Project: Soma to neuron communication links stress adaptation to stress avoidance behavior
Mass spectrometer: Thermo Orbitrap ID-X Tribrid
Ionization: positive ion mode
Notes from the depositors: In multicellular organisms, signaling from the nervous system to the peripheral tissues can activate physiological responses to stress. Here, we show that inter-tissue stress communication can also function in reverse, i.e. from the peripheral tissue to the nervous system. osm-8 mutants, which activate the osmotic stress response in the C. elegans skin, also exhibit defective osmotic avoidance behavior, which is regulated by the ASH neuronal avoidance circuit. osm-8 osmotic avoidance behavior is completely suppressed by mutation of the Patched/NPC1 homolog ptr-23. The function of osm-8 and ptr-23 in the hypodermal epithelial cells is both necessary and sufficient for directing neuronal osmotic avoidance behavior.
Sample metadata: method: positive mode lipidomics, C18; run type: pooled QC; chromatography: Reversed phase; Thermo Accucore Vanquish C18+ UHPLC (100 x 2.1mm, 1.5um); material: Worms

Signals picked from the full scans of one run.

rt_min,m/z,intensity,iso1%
4.35,658.408,1.5e5,-
4.37,840.538,3.7e5,-
4.37,654.332,3.0e5,-
4.37,608.392,3.0e5,-
4.37,786.528,2.7e5,-
4.37,564.364,1.5e5,-
4.40,399.310,1.2e6,-
4.40,444.368,5.2e5,-
4.40,510.392,3.3e5,-
4.40,945.585,2.2e5,106
4.40,287.185,1.8e5,-
4.40,776.544,1.7e5,-
4.40,858.583,1.5e5,-
4.43,874.580,3.5e5,48
4.43,468.404,1.6e5,-
4.45,355.227,3.2e5,-
4.48,822.528,3.1e5,54
4.50,836.543,1.7e6,49
4.50,860.543,1.0e6,63
4.50,766.502,5.2e5,50
4.50,488.311,5.2e5,-
4.50,884.564,4.6e5,-
4.50,646.407,3.7e5,35
4.50,510.436,3.1e5,-
4.50,468.441,1.5e5,-
4.53,784.512,3.6e5,47
4.53,371.306,1.7e5,-
4.55,856.569,4.2e5,50
4.55,740.486,3.9e5,49
4.58,496.340,8.7e5,30
4.58,340.357,2.3e5,-
4.58,546.863,2.0e5,84
4.58,792.518,1.9e5,45
4.58,886.579,1.8e5,-
4.58,787.531,1.5e5,-
4.60,399.310,1.3e6,23
4.60,842.532,1.1e6,47
4.60,818.554,8.0e5,45
4.60,728.814,5.3e5,135
4.60,1092.718,5.0e5,149
4.60,676.933,4.7e5,77
4.60,810.528,4.0e5,46
4.60,504.827,3.4e5,-
4.60,421.292,3.3e5,-
4.60,1352.860,3.2e5,-
4.60,547.113,2.6e5,-
4.60,437.892,2.0e5,-
4.60,678.435,2.0e5,-
4.60,1354.859,1.9e5,-
4.63,672.432,9.1e5,-
4.63,854.554,8.1e5,54
4.63,673.101,7.9e5,-
4.63,871.552,6.8e5,-
4.63,564.402,3.1e5,-
4.63,504.576,2.8e5,77
4.65,474.313,7.4e5,34
4.65,519.371,6.0e5,30
4.65,561.418,2.7e5,-
4.65,532.366,2.1e5,-
4.65,367.227,2.0e5,-
4.65,742.502,2.0e5,55
4.65,1222.257,1.5e5,-
4.68,902.394,1.2e6,55
4.68,812.544,6.2e5,52
4.68,885.366,3.5e5,66
4.68,930.425,2.9e5,-
4.68,385.237,2.6e5,-
4.68,628.194,2.5e5,45
4.70,802.559,4.8e5,58
4.70,768.517,1.8e5,38
4.70,860.565,1.5e5,-
4.73,395.388,2.4e5,-
4.73,456.405,2.2e5,-
4.73,760.512,1.8e5,-
4.73,754.501,1.6e5,-
4.75,774.528,3.7e5,43
4.78,1008.144,1.4e6,-
4.78,672.767,1.1e6,-
4.78,818.533,9.9e5,52
4.78,673.435,3.7e5,-
4.78,457.287,3.0e5,-
4.78,822.565,3.0e5,48
4.78,1221.755,1.6e5,84
4.78,526.446,1.6e5,-
4.78,815.173,1.6e5,-
4.78,756.517,1.6e5,-
4.80,800.544,8.8e5,-
4.80,616.050,8.3e5,100
4.80,780.517,7.6e5,41
4.80,298.310,5.0e5,-
4.80,418.243,3.5e5,-
4.80,846.876,2.3e5,129
4.80,462.289,2.2e5,-
4.80,1137.181,2.1e5,115
4.80,1010.150,1.7e5,-
4.80,758.791,1.5e5,-
4.83,798.528,1.0e6,52
4.83,676.933,4.7e5,92
4.83,840.516,4.1e5,56
4.83,1352.860,3.8e5,67
